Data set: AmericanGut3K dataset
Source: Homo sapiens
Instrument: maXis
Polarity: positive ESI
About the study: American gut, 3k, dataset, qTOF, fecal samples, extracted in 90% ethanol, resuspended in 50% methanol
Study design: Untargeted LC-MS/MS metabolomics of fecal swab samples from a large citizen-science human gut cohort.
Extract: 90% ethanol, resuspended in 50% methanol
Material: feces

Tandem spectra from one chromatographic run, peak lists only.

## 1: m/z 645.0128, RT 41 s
# peak_mz	RelativeIntensity
455.7445	10000
513.0983	10000
212.9632	9677
538.0234	9353
338.0486	8707
533.6961	8383
561.2153	8383
476.4709	8060
546.1636	8060
602.8722	7737
459.7744	7417
619.0909	6771
641.5079	6771
194.9864	6128
350.8913	6128
604.7415	5158

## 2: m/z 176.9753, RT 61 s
# peak_mz	RelativeIntensity
146.9624	10000
176.9779	6714
119.0476	4932
128.9549	3972
114.9684	3562
153.9556	3152
115.9773	2329
152.9523	2192

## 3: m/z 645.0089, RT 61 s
# peak_mz	RelativeIntensity
394.8173	10000
360.8585	8109
174.0022	7027
472.3748	5946

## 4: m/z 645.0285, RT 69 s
# peak_mz	RelativeIntensity
645.0334	10000
582.8719	8922
537.4291	8110
471.1367	7299
642.0079	6759
602.6249	6487
608.3885	6215
162.9196	5948
574.5680	5948
496.7790	5675
510.9915	5406
515.4509	4867
285.9273	4594
641.6737	4325

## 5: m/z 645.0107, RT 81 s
# peak_mz	RelativeIntensity
645.0091	10000
470.8317	4834
402.7231	4065
608.8243	3737
622.0270	3737
117.9863	3296
361.8305	2636
305.8320	2307
586.1741	2307
545.8576	2198
435.7846	1977
504.9432	1758

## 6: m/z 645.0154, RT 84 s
# peak_mz	RelativeIntensity
319.0124	10000
645.0067	9764
380.8417	7862
540.9641	6906
325.8172	6429
340.2215	5956
601.1380	5956
545.9618	5241
552.4980	5241
518.2176	5000
536.8606	5000
397.7109	4764
590.8445	4764
548.2208	4049
484.2168	3810

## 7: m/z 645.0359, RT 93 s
# peak_mz	RelativeIntensity
598.9370	10000
311.0673	7603
557.3195	7400
551.8722	6998
569.8126	6399
312.8989	5800
371.2081	5201
511.7476	5201
542.6342	5201
502.9543	4601
335.8763	4401
517.7400	4401
456.1956	4200
542.5439	3999
173.9846	3601
430.7659	3601
564.0243	3601
551.0516	3200
614.7053	3200

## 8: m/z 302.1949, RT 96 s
# peak_mz	RelativeIntensity
302.1990	10000
102.0902	5781
123.1204	2198
168.9855	1024
273.9297	934
230.9952	873
83.0792	844
103.0927	813
284.9684	783
183.0101	693
296.9633	693
294.8709	663
260.8776	602
277.8641	602
216.9203	542
239.0132	512
226.8879	482

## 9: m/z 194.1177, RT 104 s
# peak_mz	RelativeIntensity
194.1191	10000
169.9764	1003
184.9399	1003
177.0017	826
170.9691	797
176.0712	737
124.9676	649
175.0966	649
109.9698	531
164.9846	531

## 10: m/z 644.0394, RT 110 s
# peak_mz	RelativeIntensity
489.2994	10000
354.9292	9091
419.8669	7575
602.3730	7575
497.7488	7274
332.9178	6968
401.1837	6968
519.8301	6968
452.9945	6667
566.3502	6667
640.9844	6667
392.9762	6059
606.4896	5758
584.1871	5454
520.9529	5153
539.0615	5153
634.9833	4850

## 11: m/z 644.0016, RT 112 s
# peak_mz	RelativeIntensity
644.0063	10000
461.7792	1166
517.9953	904
599.7263	904
417.8322	875
323.0608	845
573.8170	845
482.3932	787
562.0166	729
489.8105	699
508.2640	641
337.2068	612
363.1806	612
242.8368	583
642.4113	583
618.7822	554
291.9380	525
480.9788	467
638.2206	467

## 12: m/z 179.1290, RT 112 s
# peak_mz	RelativeIntensity
119.0486	10000
179.1262	8717
115.9772	5000
155.9771	4418
168.0759	3953
137.9660	3371
143.0746	2906
146.9835	2906
162.1391	2557
165.9680	2325
136.9285	2092

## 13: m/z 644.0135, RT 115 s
# peak_mz	RelativeIntensity
644.0068	10000
640.9959	2656
403.3682	1228
602.0291	1228
470.3324	827
416.9222	802
521.4040	652
623.8633	652
318.9672	602
587.4976	602
242.9911	576
189.9436	551
339.2247	551
310.9975	501
223.9826	476
375.9684	476
421.1314	476
312.8738	451
386.8089	426
453.1554	426
557.8201	426
595.4154	426

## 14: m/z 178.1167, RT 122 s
# peak_mz	RelativeIntensity
119.0484	10000
150.0150	3185
91.0537	2888
167.0172	2815
159.0080	2223
159.9709	1703
160.0382	1703
148.9914	1482
155.9784	1185

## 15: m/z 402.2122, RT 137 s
# peak_mz	RelativeIntensity
402.2128	10000
202.1069	3933
376.9986	1938
133.9680	1274
372.2702	1136
145.0466	1025
203.0543	1025
370.0049	942
140.1111	914
160.9396	914
338.1029	886
356.9913	886
162.0703	831
368.9969	831
360.1943	776
378.0013	748
203.1118	637
323.7924	637
362.8949	637
179.1776	554
399.2716	554
364.9706	526
377.2016	526
318.9582	499
306.8814	471
339.1130	443

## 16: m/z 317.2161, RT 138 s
# peak_mz	RelativeIntensity
102.0917	10000
317.2195	4008
123.1147	1674
133.0521	1095
270.8608	826
287.1019	661
271.9077	620
192.9108	599
115.0428	537
274.9453	537
103.0940	517
264.9107	517
272.8524	517
219.0638	475
176.9996	455
137.1358	413
247.1129	393
269.9169	393
207.8683	351
283.9033	351
299.2549	351
234.9233	331

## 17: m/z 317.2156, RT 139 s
# peak_mz	RelativeIntensity
102.0912	10000
317.2155	4265
305.9896	2787
134.9787	2460
81.0715	2187
253.9634	2022
103.0973	1967
157.1221	1640
184.1687	1640
314.8728	1585
87.0517	1367
210.9838	1367
158.9972	1312
193.0958	1257
220.9317	1203
257.1631	1203
301.0986	1203
123.1193	1039
266.9133	984
199.9247	930
276.9332	930

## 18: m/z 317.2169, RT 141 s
# peak_mz	RelativeIntensity
102.0908	10000
317.2188	4457
123.1185	3047
81.0677	1385
138.0533	1058
154.9441	982
115.0411	957
261.8876	932
292.9152	882
149.0625	856
294.9925	756
219.0551	655
125.9851	630
184.1698	630
213.0473	604
264.9055	554
187.9316	504
219.0898	454
272.8513	428
124.1192	403
255.1560	403

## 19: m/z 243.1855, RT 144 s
# peak_mz	RelativeIntensity
243.1851	10000
102.0910	2844
155.9736	998
123.1190	828
201.0339	679
184.1735	573
83.0209	552
95.0503	467

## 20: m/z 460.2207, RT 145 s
# peak_mz	RelativeIntensity
460.2199	10000
202.1073	2179
123.1165	1760
243.9976	1396
318.8978	1061
260.1145	978
410.9176	810
434.4021	810
438.8640	810
300.9016	782
389.1611	754
402.8824	754
126.0500	698
417.9879	698
220.8849	670
285.1860	670
419.1709	643
222.8923	587
264.8950	587
407.8048	559
252.9102	475
436.9692	475

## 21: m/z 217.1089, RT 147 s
# peak_mz	RelativeIntensity
217.1075	10000
147.9843	746
123.0817	718
97.9917	690
212.9408	690
92.8969	663
171.9803	663
160.0299	635
213.0927	608
156.0583	525
197.0202	525
116.0011	497
189.9948	470

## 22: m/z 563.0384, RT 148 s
# peak_mz	RelativeIntensity
293.0139	10000
294.0169	1160
295.0131	1035
271.0308	820
311.0287	701
290.0114	334
308.9756	317
363.0092	300
344.9980	283
259.0915	277
156.0096	255
274.0331	243
113.8582	232
293.1897	215
561.1873	198
157.0763	187
334.0327	181
315.0036	164
545.8654	164
294.9564	153
235.9786	141
308.3269	141
494.8860	141
292.9268	124
510.9903	124
283.0414	119
297.1199	119
303.0289	119

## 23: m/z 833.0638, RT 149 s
# peak_mz	RelativeIntensity
293.0143	10000
563.0398	1538
295.0115	1145
294.0172	955
311.0259	507
564.0448	397
565.0320	370
271.0330	230
597.0152	177
566.0381	174

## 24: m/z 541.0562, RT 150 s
# peak_mz	RelativeIntensity
271.0318	10000
156.0115	4897
272.0348	1094
273.0284	873
158.0072	529
157.0152	267
116.0269	221
511.6686	195
92.0487	175
496.2685	175
231.0161	170
262.0795	170
496.7749	159
307.9612	154
507.9280	154
271.1226	149
157.9788	139
274.1637	139
531.0128	139
272.9225	134
346.9987	128
448.9341	123
474.9596	123
109.0504	118
235.0972	118
345.0130	118
192.9122	113
355.9393	113

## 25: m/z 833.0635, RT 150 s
# peak_mz	RelativeIntensity
293.0127	10000
563.0330	2268
294.0172	1521
295.0181	1107
534.5832	498
721.5440	429
272.0362	387
291.1733	387
292.8734	387
707.3249	387
751.0116	387
293.3092	374
564.0325	374
700.8337	359
830.0281	359
311.0236	332
829.9390	332
314.9926	318
462.0005	318
561.9069	318
644.3591	291
829.7265	291
211.0910	277
583.0212	263
654.9609	263
293.2387	249
197.0786	235
398.1130	235

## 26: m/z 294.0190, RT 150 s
# peak_mz	RelativeIntensity
202.1097	10000
193.1425	6091
143.0933	2632
161.1017	2407
184.9529	2407
229.1285	2332
245.0301	2256
81.0679	2181
247.0625	2181
156.1075	2030
277.1378	2030
284.9164	2030
162.0803	1804
227.1437	1804
271.0290	1730
278.1065	1730
206.1434	1654
84.0740	1579
265.0227	1579
140.0536	1503
254.8934	1429
264.1547	1278

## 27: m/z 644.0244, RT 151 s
# peak_mz	RelativeIntensity
555.9254	10000
568.9949	8644
583.0682	8105
626.5160	7567
567.9075	7294
490.9574	7028
526.7638	7028
572.7027	7028
429.9155	6755
260.1118	6483
431.9072	6483
259.0385	6217
348.7883	5944
539.1727	5406
106.0530	5133
370.8102	5133
373.2233	5133
592.7693	5133
439.0658	4864

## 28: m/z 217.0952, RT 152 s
# peak_mz	RelativeIntensity
192.9996	10000
181.9552	5966
194.9464	5792
191.0151	5439
99.0818	5091
154.9882	4739
195.0302	4739
158.0056	4212
84.9577	3860
125.0849	3509
205.9468	3335

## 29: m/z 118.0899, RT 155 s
# peak_mz	RelativeIntensity
118.0854	10000
117.9550	1333
117.0705	1160

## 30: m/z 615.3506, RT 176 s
# peak_mz	RelativeIntensity
613.3403	10000
613.2468	198
305.9617	191
357.0229	184
520.8288	178
335.9294	165
293.7376	158
307.9565	158
352.1722	158
377.1974	152
424.8751	152
518.9146	152
258.8783	145
558.9404	145
393.9622	138
144.0716	132
183.9576	132
282.8995	132
339.1758	132
580.5599	132
312.9680	125
600.0711	125
414.9843	119
589.0388	119
262.0089	112
331.9573	112
400.9152	112
245.9382	105

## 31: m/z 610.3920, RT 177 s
# peak_mz	RelativeIntensity
608.3906	10000
133.0858	4578
591.3531	4490
177.1140	2747
89.0583	2289
608.3406	1602
592.3453	1144
175.0937	1039
134.0905	651
84.0867	616
327.1411	616
467.8498	511
416.8641	493
178.1288	475
459.9878	475
326.8387	458
607.4470	458
340.9571	440
442.2770	440
273.0208	405
400.8107	387
594.3694	387
90.0623	370
160.9241	370
299.1173	370
359.2441	370
415.2110	370
415.2622	370

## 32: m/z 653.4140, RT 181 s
# peak_mz	RelativeIntensity
635.3946	10000
653.4153	9345
89.0606	6725
177.1136	4264
133.0851	4099
90.0615	2951
295.1631	2787
436.7644	2459
496.4838	2459
495.3096	2377
261.0165	2296
590.0878	2132
650.9172	2132
115.9614	2049
244.8204	2049
451.5124	2049
483.0406	2049
578.0894	2049
636.3818	1968
117.0884	1886
172.9438	1886
506.7218	1886
382.8176	1803
194.8138	1722
637.3686	1640
643.7745	1640
402.8994	1558
462.7737	1558

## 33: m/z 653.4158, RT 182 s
# peak_mz	RelativeIntensity
635.3853	10000
653.4252	7792
133.0888	6467
89.0578	4117
525.0048	3602
636.3937	3161
575.1022	2719
519.4762	2646
650.9542	2352
90.0623	2204
117.0812	2204
583.9745	2204
307.1812	2131
625.1132	2131
219.0395	1985
651.0303	1985
177.1102	1911
614.9775	1838
441.8029	1691
618.1730	1691
318.9957	1544
419.8520	1544
455.1233	1544
226.0385	1397
618.9031	1397
191.1461	1323
239.0065	1323
447.1113	1323

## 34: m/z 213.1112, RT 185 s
# peak_mz	RelativeIntensity
213.1097	10000
149.9374	1930
195.1188	1646
151.1123	823
140.9972	791
191.0003	791
201.0363	791
131.9290	728
190.9732	696
195.9554	665
189.0236	633
172.0149	570
202.9550	506

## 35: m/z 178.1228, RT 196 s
# peak_mz	RelativeIntensity
178.1205	10000
91.0560	1720
119.0488	1508
119.0885	1031
135.9248	900
86.8709	741
108.0096	741
120.0481	662
118.0463	609
158.9606	555

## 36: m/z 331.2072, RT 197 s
# peak_mz	RelativeIntensity
331.2099	10000
329.1949	1812
267.0031	330
233.1074	310
263.0683	291
211.0680	281
87.0455	262
227.2059	242
235.1502	242
281.8381	242
297.0972	242
262.8779	233
281.0291	233
285.0508	233
327.9099	233
207.9130	223
295.8968	223
281.0718	213
285.8958	213
296.1358	213
247.0795	204
171.0311	194
225.0210	194
272.9860	184
312.9476	184
328.9396	184
296.0668	165

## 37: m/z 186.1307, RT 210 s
# peak_mz	RelativeIntensity
163.1158	10000
181.1263	4756
145.9259	1671
127.0940	1614
141.9580	1440
107.0852	1182
186.1270	1066
75.0260	1038
172.9787	1038
161.9712	951
163.9426	922
156.0980	894
181.9466	894
144.0535	864
163.0531	836
164.1191	807
179.9808	807
146.9716	778
162.0795	778
183.1096	778
99.0621	692
77.0045	663
176.9754	634
181.9774	490
181.0884	461

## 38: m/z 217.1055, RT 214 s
# peak_mz	RelativeIntensity
217.1046	10000
199.1376	1489
196.0032	939
167.0852	874
135.0000	745
174.9915	712
195.0188	550

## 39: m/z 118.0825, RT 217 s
# peak_mz	RelativeIntensity
118.0858	10000
95.9441	462
115.0522	407

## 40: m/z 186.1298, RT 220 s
# peak_mz	RelativeIntensity
163.1147	10000
186.1308	3711
127.0939	1257
99.0654	1135
181.1228	1013
116.9545	798
181.9582	798
97.0468	767
89.9392	736
146.9319	706
163.9355	675
164.1013	675
182.1219	675
162.9974	644
128.0957	583
138.9215	552
127.9738	491

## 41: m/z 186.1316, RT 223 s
# peak_mz	RelativeIntensity
163.1158	10000
181.1234	2378
75.0256	917
143.9744	859
136.9565	802
145.1290	774
179.9767	717
164.1164	688
165.1138	688
162.9727	630
164.9857	487

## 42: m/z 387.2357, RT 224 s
# peak_mz	RelativeIntensity
387.2369	10000
363.2603	1409
117.0690	1065
142.0882	1065
307.0234	1065
293.9199	1031
384.7661	997
369.3420	962
216.0781	928
99.9846	894
189.1590	894
342.0154	894
186.1155	825
300.9046	825
351.2098	756
230.8756	721
170.0345	687
203.1118	687
345.8951	687
371.8622	653
362.3822	619
251.1584	550

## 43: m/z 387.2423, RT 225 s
# peak_mz	RelativeIntensity
228.9073	10000
367.1936	9704
333.1191	8823
213.1419	7941
385.7145	7059
103.0975	6763
222.8931	6763
313.9631	6763
80.9453	6468
300.8934	6468
266.9683	6177
302.9663	6177
299.9773	5882
371.2260	5882
314.9422	5293
285.9748	5000
324.8593	5000
345.2037	5000
345.1282	4704

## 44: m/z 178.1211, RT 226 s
# peak_mz	RelativeIntensity
178.1237	10000
119.0493	1370
136.0301	659
163.0290	607
166.0121	485
158.9652	468
91.0529	433
155.9716	433
76.9275	329
153.9569	329
158.0231	329

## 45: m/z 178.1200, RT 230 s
# peak_mz	RelativeIntensity
178.1216	10000
119.0483	2045
155.9766	1178
91.0609	645
96.9351	555
98.0580	555
101.0827	511
168.0394	511
153.9795	378

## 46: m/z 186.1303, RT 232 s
# peak_mz	RelativeIntensity
163.1133	10000
145.1043	4988
181.1272	4734
127.0947	2483
186.1307	1600
164.1175	1577
163.9436	1068
84.0434	789
93.0359	789
117.9394	789
121.0733	765
120.0539	719
127.9596	696
131.9754	673
168.0999	673
99.0613	649
182.1303	649
79.0208	626
174.9804	626
178.9878	603
181.0149	511
159.9715	487
117.9545	464
113.9595	441
155.9746	441

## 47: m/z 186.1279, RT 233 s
# peak_mz	RelativeIntensity
163.1153	10000
145.1057	3896
181.1261	3328
127.0926	3110
181.9522	1456
182.1289	1260
79.0199	1083
75.0262	827
107.0367	748
180.1078	689
159.9680	670
157.1017	630
95.0161	610
117.9414	492
143.9613	492
144.9941	492
93.0376	472
133.9513	453
181.1016	453
89.0407	414
136.9493	414
129.0915	374
161.9685	374
163.0877	374
164.9257	374
121.0694	335

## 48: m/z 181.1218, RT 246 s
# peak_mz	RelativeIntensity
181.1243	10000
163.1106	1157
140.9495	826
113.9624	771
157.0539	771
102.9459	717
157.9759	717
149.9853	688
164.0196	688
179.1212	688
121.0724	661
111.9674	579
139.9308	579
97.9695	523

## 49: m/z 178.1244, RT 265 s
# peak_mz	RelativeIntensity
178.1228	10000
119.0485	1919
154.9408	1683
144.0484	1582
135.0410	1010
136.1080	909
91.0527	539

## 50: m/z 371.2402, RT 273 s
# peak_mz	RelativeIntensity
371.2431	10000
298.7040	1313
349.8750	1105
143.0921	1015
317.0020	1015
331.2227	985
309.1693	955
332.3206	865
353.9734	865
185.9473	836
131.0892	806
186.9266	806
329.2097	806
189.0537	776
333.0795	776
124.0879	746
336.9893	746
109.0624	717
267.9380	717
83.0112	687
222.0469	687
328.9994	687
148.0499	627
165.1678	627
293.1270	627
235.1354	597
255.8575	597
249.8968	567

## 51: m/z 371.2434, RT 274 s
# peak_mz	RelativeIntensity
371.2397	10000
369.1752	807
329.0556	724
338.9904	724
218.0839	704
306.8358	683
325.9984	662
155.1004	600
349.8315	580
369.2967	538
169.1206	518
216.9256	518
270.9810	518
145.0683	497
256.9659	497
183.0569	476
201.9314	476
239.1220	476
130.9611	456
247.9383	456
287.1490	456
128.0047	435
221.1496	435
242.9397	414
344.8972	414
369.3227	414
251.8781	373
211.9816	352
